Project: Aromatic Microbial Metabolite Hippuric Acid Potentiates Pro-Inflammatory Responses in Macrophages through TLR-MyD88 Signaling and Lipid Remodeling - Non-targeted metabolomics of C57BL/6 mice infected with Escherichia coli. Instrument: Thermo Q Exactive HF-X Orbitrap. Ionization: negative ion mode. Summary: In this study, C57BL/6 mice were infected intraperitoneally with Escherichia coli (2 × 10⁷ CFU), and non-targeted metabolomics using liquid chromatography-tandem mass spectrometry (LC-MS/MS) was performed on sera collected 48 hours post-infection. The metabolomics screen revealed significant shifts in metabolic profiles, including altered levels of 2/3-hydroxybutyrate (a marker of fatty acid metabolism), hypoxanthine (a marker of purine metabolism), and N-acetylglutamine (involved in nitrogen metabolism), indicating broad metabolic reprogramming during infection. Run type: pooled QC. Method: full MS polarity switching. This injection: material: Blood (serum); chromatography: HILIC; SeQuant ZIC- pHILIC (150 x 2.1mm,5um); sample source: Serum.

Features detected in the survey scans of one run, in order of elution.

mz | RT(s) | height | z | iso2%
276.932 | 445 | 5.2e5 | - | -
304.016 | 445 | 4.2e5 | - | -
150.887 | 445 | 2.1e5 | - | -
92.928 | 446 | 3.2e6 | - | -
94.925 | 446 | 2.3e6 | - | -
312.908 | 446 | 2.1e6 | 1 | 41
72.943 | 446 | 1.7e6 | - | -
229.048 | 446 | 9.8e5 | 1 | 33
198.954 | 446 | 8.4e5 | - | -
336.898 | 446 | 7.9e5 | - | -
162.842 | 446 | 6.9e5 | - | -
252.942 | 446 | 5.2e5 | - | -
329.923 | 446 | 4.7e5 | - | -
135.895 | 446 | 4.4e5 | - | -
257.925 | 446 | 3.6e5 | - | -
74.940 | 446 | 3.2e5 | - | -
306.013 | 446 | 3.0e5 | - | -
234.931 | 446 | 2.4e5 | - | -
100.971 | 446 | 2.3e5 | - | -
259.921 | 446 | 2.1e5 | - | -
152.884 | 446 | 2.0e5 | - | -
440.872 | 446 | 2.0e5 | 1 | -
165.040 | 447 | 4.0e6 | 1 | -
324.072 | 447 | 3.2e6 | 1 | -
287.052 | 447 | 2.1e6 | 1 | -
111.020 | 447 | 1.0e6 | - | -
132.868 | 447 | 6.0e5 | - | -
150.033 | 447 | 5.0e5 | - | -
144.030 | 447 | 3.0e5 | - | -
269.014 | 447 | 2.3e5 | - | -
70.946 | 448 | 2.1e6 | - | -
120.070 | 448 | 9.7e5 | - | -
174.957 | 448 | 8.2e5 | - | -
164.839 | 448 | 6.6e5 | - | -
152.996 | 448 | 5.5e5 | - | -
313.057 | 448 | 3.4e5 | - | -
166.835 | 448 | 2.7e5 | - | -
360.049 | 448 | 2.3e5 | - | -
87.009 | 449 | 1.0e6 | - | -
290.088 | 449 | 3.4e5 | - | -
165.837 | 449 | 2.5e5 | - | -
132.900 | 449 | 2.3e5 | - | -
84.009 | 450 | 1.7e6 | - | -
346.162 | 450 | 5.1e5 | 1 | -
191.020 | 451 | 3.4e6 | - | -
239.004 | 451 | 2.5e6 | 1 | 4
197.808 | 451 | 1.6e6 | - | -
334.992 | 451 | 1.6e6 | 1 | -
160.842 | 451 | 1.5e6 | - | -
162.839 | 451 | 1.5e6 | 1 | -
136.892 | 451 | 1.4e6 | - | -
195.811 | 451 | 1.3e6 | - | -
199.805 | 451 | 6.2e5 | - | -
226.012 | 451 | 5.8e5 | - | -
238.007 | 451 | 5.7e5 | - | -
230.103 | 451 | 4.9e5 | - | -
112.988 | 451 | 2.8e5 | - | -
216.088 | 451 | 2.6e5 | - | -
271.067 | 451 | 2.2e5 | - | -
390.982 | 451 | 2.1e5 | - | -
129.019 | 452 | 3.0e6 | - | -
316.981 | 452 | 2.1e6 | - | -
147.030 | 452 | 1.8e6 | - | -
279.053 | 452 | 1.5e6 | 1 | -
75.009 | 452 | 1.4e6 | - | -
315.984 | 452 | 4.7e5 | - | -
394.958 | 452 | 4.5e5 | - | -
333.995 | 452 | 3.5e5 | - | -
278.056 | 452 | 3.4e5 | - | -
327.057 | 452 | 2.6e5 | - | -
185.012 | 452 | 2.5e5 | - | -
252.884 | 452 | 2.4e5 | - | -
341.147 | 452 | 2.4e5 | - | -
254.882 | 452 | 2.4e5 | - | -
192.988 | 452 | 2.3e5 | - | -
138.020 | 454 | 3.3e6 | - | -
145.014 | 454 | 6.6e5 | - | -
308.995 | 454 | 5.2e5 | - | -
140.072 | 454 | 2.6e5 | - | -
121.029 | 455 | 1.9e6 | - | -
101.061 | 455 | 1.6e6 | - | -
211.001 | 455 | 1.5e6 | - | -
194.906 | 455 | 1.3e6 | - | -
87.045 | 455 | 1.3e6 | - | -
76.970 | 455 | 1.1e6 | - | -
303.058 | 455 | 9.9e5 | 1 | -
277.086 | 455 | 5.2e5 | - | -
323.079 | 455 | 4.7e5 | - | -
270.946 | 455 | 2.7e5 | - | -
272.944 | 455 | 2.4e5 | - | -
91.022 | 456 | 2.8e6 | - | -
84.009 | 456 | 1.9e6 | - | -
149.045 | 456 | 1.6e6 | 1 | -
168.018 | 456 | 7.3e5 | - | -
379.030 | 456 | 2.7e5 | - | -
168.078 | 457 | 6.3e5 | 1 | -
224.980 | 457 | 3.1e5 | - | -
139.984 | 457 | 2.7e5 | - | -
124.015 | 458 | 6.9e5 | - | -
377.059 | 459 | 4.8e5 | - | -
167.038 | 459 | 3.0e5 | - | -
215.033 | 460 | 2.5e6 | 1 | 33
357.032 | 460 | 2.1e6 | 1 | -
76.970 | 460 | 1.1e6 | - | -
189.003 | 460 | 5.1e5 | - | -
632.174 | 460 | 4.0e5 | 1 | -
378.109 | 460 | 3.5e5 | - | -
190.051 | 460 | 2.7e5 | - | -
167.005 | 460 | 2.2e5 | - | -
143.108 | 461 | 2.6e6 | - | -
101.024 | 461 | 1.3e6 | - | -
124.015 | 461 | 9.6e5 | - | -
202.998 | 461 | 2.4e5 | - | -
157.123 | 463 | 2.3e6 | - | -
168.018 | 463 | 2.3e6 | 1 | -
121.029 | 463 | 1.9e6 | - | -
101.061 | 463 | 1.8e6 | - | -
336.047 | 463 | 1.1e6 | 1 | -
96.977 | 463 | 6.7e5 | - | -
166.013 | 463 | 4.2e5 | - | -
359.099 | 463 | 3.4e5 | 1 | -
83.763 | 463 | 3.3e5 | - | -
83.764 | 463 | 2.5e5 | - | -
187.109 | 464 | 6.2e5 | 1 | -
166.051 | 464 | 2.4e5 | - | -
231.155 | 465 | 2.1e6 | 1 | -
240.051 | 465 | 8.7e5 | 1 | -
245.114 | 465 | 7.1e5 | 1 | -
167.024 | 465 | 4.7e5 | - | -
185.013 | 465 | 3.8e5 | - | -
167.015 | 465 | 3.8e5 | - | -
173.082 | 465 | 3.1e5 | - | -
266.946 | 465 | 2.4e5 | - | -
328.126 | 465 | 2.1e5 | - | -
222.098 | 466 | 3.3e6 | 1 | -
101.024 | 466 | 1.6e6 | 1 | -
87.045 | 466 | 1.3e6 | 1 | -
359.048 | 466 | 9.8e5 | - | -
73.029 | 466 | 9.5e5 | - | -
165.019 | 466 | 4.7e5 | - | -
160.098 | 466 | 4.7e5 | - | -
154.018 | 466 | 4.2e5 | - | -
91.022 | 467 | 2.9e6 | - | -
87.009 | 467 | 1.1e6 | - | -
205.131 | 467 | 2.7e5 | - | -
190.094 | 468 | 2.9e6 | - | -
84.009 | 468 | 2.4e6 | 1 | -
75.009 | 468 | 1.2e6 | - | -
196.075 | 468 | 3.4e5 | - | -
179.056 | 469 | 1.2e6 | 1 | -
146.082 | 469 | 3.9e5 | - | -
220.119 | 469 | 2.9e5 | - | -
413.072 | 469 | 2.2e5 | - | -
341.172 | 470 | 4.6e5 | 1 | -
350.228 | 470 | 3.0e5 | - | -
196.065 | 470 | 2.9e5 | - | -
245.043 | 472 | 3.5e6 | 1 | -
76.970 | 472 | 1.1e6 | - | -
158.119 | 472 | 3.6e5 | - | -
238.025 | 472 | 3.6e5 | - | -
163.040 | 472 | 3.1e5 | - | -
272.054 | 472 | 2.6e5 | - | -
147.030 | 473 | 1.9e6 | - | -
87.009 | 473 | 1.4e6 | - | -
193.013 | 473 | 9.1e5 | - | -
391.155 | 473 | 7.8e5 | 1 | 25
97.004 | 473 | 6.3e5 | - | -
383.123 | 473 | 6.2e5 | 1 | -
202.049 | 473 | 3.5e5 | - | -
195.010 | 473 | 2.9e5 | - | -
159.077 | 473 | 2.5e5 | - | -
174.957 | 474 | 1.0e6 | - | -
180.071 | 474 | 2.6e5 | - | -
354.032 | 475 | 7.0e5 | - | -
189.090 | 475 | 3.0e5 | - | -
157.040 | 475 | 2.3e5 | - | -
171.066 | 475 | 2.0e5 | - | -
143.108 | 476 | 2.3e6 | - | -
338.111 | 476 | 5.8e5 | 1 | -
336.899 | 476 | 5.5e5 | - | -
160.061 | 476 | 2.5e5 | - | -
114.031 | 477 | 1.6e6 | - | -
97.004 | 477 | 1.1e6 | - | -
164.039 | 477 | 7.4e5 | - | -
360.093 | 477 | 6.7e5 | 1 | -
158.034 | 477 | 3.3e5 | - | -
363.080 | 478 | 5.8e5 | 1 | -
377.002 | 481 | 1.5e6 | 1 | 7
337.063 | 481 | 1.4e6 | 1 | -
368.125 | 481 | 1.2e6 | 1 | -
315.081 | 481 | 1.1e6 | 1 | -
285.062 | 481 | 3.6e5 | - | -
548.151 | 481 | 2.9e5 | 1 | -
385.116 | 482 | 1.4e6 | 1 | -
299.025 | 482 | 1.4e6 | 1 | 3
399.095 | 482 | 5.2e5 | - | -
395.013 | 482 | 4.8e5 | 1 | 9
376.006 | 482 | 3.8e5 | - | -
298.028 | 482 | 3.7e5 | - | -
285.046 | 482 | 3.2e5 | - | -
454.980 | 482 | 2.5e5 | 1 | -
274.105 | 482 | 2.3e5 | - | -
129.019 | 483 | 2.1e6 | - | -
172.958 | 483 | 1.3e6 | - | -
384.120 | 483 | 3.2e5 | - | -
217.048 | 483 | 3.2e5 | - | -
195.055 | 483 | 2.3e5 | - | -
194.906 | 484 | 1.4e6 | - | -
371.137 | 484 | 4.2e5 | - | -
124.040 | 484 | 3.7e5 | - | -
87.009 | 485 | 1.9e6 | - | -
102.056 | 485 | 1.8e6 | 1 | -
101.061 | 485 | 1.6e6 | - | -
363.023 | 485 | 1.3e6 | 1 | 8
76.970 | 485 | 1.2e6 | - | -
332.125 | 485 | 5.5e5 | - | -
362.027 | 485 | 2.9e5 | - | -
441.000 | 485 | 2.7e5 | - | -
254.016 | 485 | 2.6e5 | - | -
100.986 | 485 | 2.4e5 | - | -
416.143 | 485 | 2.4e5 | - | -
135.045 | 485 | 2.2e5 | - | -
191.020 | 486 | 3.6e6 | - | -
147.030 | 486 | 3.1e6 | - | -
121.029 | 486 | 1.9e6 | - | -
116.928 | 486 | 1.3e6 | - | -
383.100 | 486 | 4.1e5 | - | -
258.921 | 486 | 2.5e5 | - | -
272.883 | 486 | 2.3e5 | - | -
182.032 | 487 | 5.9e5 | - | -
232.925 | 487 | 3.9e5 | - | -
172.958 | 488 | 2.5e6 | - | -
369.121 | 488 | 4.6e5 | - | -
154.947 | 488 | 3.5e5 | - | -
173.957 | 488 | 2.4e5 | - | -
347.059 | 488 | 2.1e5 | - | -
308.099 | 490 | 2.5e6 | 1 | -
287.017 | 490 | 3.3e5 | - | -
211.001 | 490 | 2.2e5 | - | -
208.935 | 492 | 1.2e6 | - | -
134.895 | 492 | 5.2e5 | - | -
210.932 | 492 | 4.8e5 | - | -
245.043 | 492 | 2.7e5 | - | -
71.014 | 493 | 5.2e5 | - | -
320.092 | 494 | 2.9e5 | - | -
869.917 | 494 | 2.1e5 | - | -
96.970 | 495 | 2.7e6 | - | -
157.123 | 495 | 2.1e6 | - | -
115.076 | 495 | 1.7e6 | - | -
123.902 | 495 | 6.3e5 | - | -
966.798 | 495 | 3.2e5 | - | -
966.464 | 496 | 5.0e5 | - | -
966.352 | 496 | 4.0e5 | 3 | -
175.025 | 499 | 2.8e6 | - | -
95.980 | 499 | 9.4e5 | - | -
159.066 | 499 | 4.0e5 | - | -
174.017 | 500 | 1.8e6 | - | -
119.035 | 500 | 1.5e6 | - | -
438.985 | 500 | 5.1e5 | - | -
369.121 | 500 | 3.8e5 | - | -
93.035 | 501 | 3.8e6 | - | -
147.030 | 501 | 3.7e6 | - | -
217.030 | 501 | 2.8e6 | - | -
503.211 | 501 | 6.5e5 | 1 | -
353.090 | 501 | 3.6e5 | - | -
541.071 | 501 | 2.7e5 | - | -
265.148 | 501 | 2.5e5 | - | -
437.023 | 501 | 2.3e5 | - | -
361.007 | 502 | 3.9e6 | 1 | 7
129.019 | 502 | 2.8e6 | - | -
124.007 | 502 | 1.9e6 | - | -
360.011 | 502 | 9.3e5 | 1 | 32
267.072 | 502 | 6.5e5 | - | -
96.977 | 502 | 6.5e5 | - | -
427.126 | 502 | 3.9e5 | - | -
417.188 | 502 | 2.8e5 | - | -
112.016 | 502 | 2.8e5 | - | -
227.104 | 502 | 2.4e5 | - | -
383.114 | 502 | 2.3e5 | - | -
275.054 | 502 | 2.3e5 | - | -
298.990 | 502 | 2.2e5 | - | -
165.019 | 502 | 2.2e5 | - | -
283.030 | 503 | 4.1e6 | 1 | 3
245.013 | 503 | 1.5e6 | 1 | 7
73.029 | 503 | 8.8e5 | - | -
118.980 | 503 | 3.8e5 | - | -
188.093 | 503 | 2.6e5 | - | -
148.991 | 503 | 2.3e5 | - | -
349.162 | 503 | 2.1e5 | - | -
234.924 | 503 | 2.1e5 | - | -
91.022 | 504 | 2.7e6 | - | -
463.094 | 504 | 1.6e6 | 1 | -
445.083 | 504 | 1.2e6 | 1 | -
282.034 | 504 | 1.0e6 | - | -
416.179 | 504 | 9.1e5 | - | -
273.008 | 504 | 8.4e5 | 1 | -
141.017 | 504 | 7.7e5 | - | -
390.144 | 504 | 4.8e5 | 1 | -
444.087 | 504 | 2.6e5 | - | -
239.023 | 504 | 2.5e5 | - | -
79.957 | 504 | 2.4e5 | - | -
425.111 | 505 | 2.6e6 | - | -
85.029 | 505 | 2.1e6 | - | -
546.173 | 505 | 1.3e6 | - | -
275.023 | 505 | 1.3e6 | 1 | 18
126.003 | 505 | 9.2e5 | - | -
310.102 | 505 | 6.2e5 | - | -
521.099 | 505 | 5.7e5 | 1 | -
401.076 | 505 | 5.2e5 | - | -
153.017 | 505 | 4.2e5 | - | -
221.010 | 505 | 3.6e5 | - | -
462.097 | 505 | 3.5e5 | - | -
385.116 | 505 | 2.6e5 | - | -
196.939 | 505 | 2.1e5 | - | -
307.084 | 505 | 2.1e5 | - | -
87.009 | 507 | 3.3e6 | - | -
174.957 | 507 | 2.3e6 | - | -
121.029 | 507 | 1.8e6 | - | -
424.115 | 507 | 6.7e5 | - | -
91.778 | 507 | 4.0e5 | - | -
605.175 | 507 | 3.6e5 | 1 | -
132.067 | 507 | 2.6e5 | - | -
217.030 | 508 | 4.2e6 | - | -
242.052 | 508 | 1.2e6 | 1 | -
595.772 | 508 | 3.8e5 | - | -
205.035 | 508 | 3.7e5 | - | -
172.901 | 508 | 2.9e5 | - | -
239.115 | 509 | 2.4e6 | 1 | -
299.054 | 509 | 5.1e5 | - | -
83.014 | 509 | 4.1e5 | - | -
176.028 | 509 | 3.2e5 | - | -
419.179 | 509 | 3.0e5 | - | -
126.011 | 510 | 1.6e6 | - | -
335.095 | 510 | 1.1e6 | - | -
216.036 | 510 | 9.2e5 | 1 | 30
303.125 | 510 | 6.3e5 | - | -
193.035 | 510 | 6.1e5 | - | -
206.010 | 510 | 5.6e5 | - | -
426.114 | 510 | 4.3e5 | - | -
218.010 | 510 | 2.5e5 | - | -
271.004 | 511 | 3.4e6 | 1 | 8
87.009 | 512 | 3.7e6 | - | -
143.035 | 513 | 4.1e6 | - | -
521.034 | 513 | 3.0e5 | - | -
306.100 | 513 | 2.8e5 | - | -
96.970 | 514 | 2.1e6 | - | -
75.009 | 514 | 1.1e6 | - | -
123.062 | 514 | 1.1e6 | - | -
123.999 | 514 | 6.3e5 | - | -
124.014 | 514 | 4.8e5 | - | -
429.956 | 514 | 2.6e5 | - | -
76.019 | 514 | 2.5e5 | - | -
177.040 | 514 | 2.3e5 | - | -
72.017 | 516 | 4.1e5 | - | -
225.062 | 516 | 3.5e5 | - | -
80.965 | 516 | 3.2e5 | - | -
128.007 | 516 | 2.1e5 | - | -
111.947 | 517 | 2.5e6 | - | -
624.067 | 517 | 8.8e5 | - | -
123.606 | 517 | 5.9e5 | - | -
124.410 | 517 | 5.7e5 | - | -
749.082 | 517 | 5.0e5 | - | -
106.981 | 517 | 4.5e5 | - | -
626.062 | 517 | 2.0e5 | - | -
499.052 | 518 | 2.0e6 | 1 | 22
73.029 | 518 | 9.8e5 | - | -
492.120 | 518 | 7.2e5 | - | -
81.953 | 518 | 6.7e5 | - | -
874.097 | 518 | 4.3e5 | - | -
189.077 | 518 | 3.5e5 | - | -
76.019 | 518 | 3.3e5 | - | -
751.078 | 518 | 2.3e5 | - | -
122.033 | 518 | 2.2e5 | - | -
381.110 | 519 | 3.3e6 | - | -
318.096 | 519 | 2.7e6 | 1 | -
256.096 | 519 | 1.7e6 | 1 | -
197.022 | 519 | 1.6e6 | - | -
117.019 | 519 | 7.8e5 | - | -
250.022 | 519 | 2.6e5 | - | -
631.140 | 519 | 2.2e5 | - | -
171.006 | 520 | 2.8e6 | - | -
85.029 | 520 | 2.5e6 | - | -
226.049 | 520 | 5.8e5 | - | -
124.016 | 520 | 4.6e5 | - | -
123.981 | 520 | 4.6e5 | - | -
506.125 | 520 | 3.0e5 | - | -
93.035 | 521 | 3.9e6 | - | -
125.004 | 521 | 2.1e6 | - | -
149.045 | 521 | 1.1e6 | - | -
126.005 | 521 | 6.1e5 | - | -
242.080 | 522 | 1.7e6 | 1 | -
382.048 | 522 | 6.5e5 | - | -
436.159 | 522 | 5.4e5 | - | -
328.117 | 522 | 5.2e5 | - | -
361.124 | 522 | 4.0e5 | - | -
316.117 | 522 | 3.4e5 | - | -
382.114 | 522 | 3.1e5 | - | -
246.098 | 522 | 3.1e5 | - | -
143.108 | 523 | 2.3e6 | - | -
144.038 | 523 | 3.6e5 | - | -
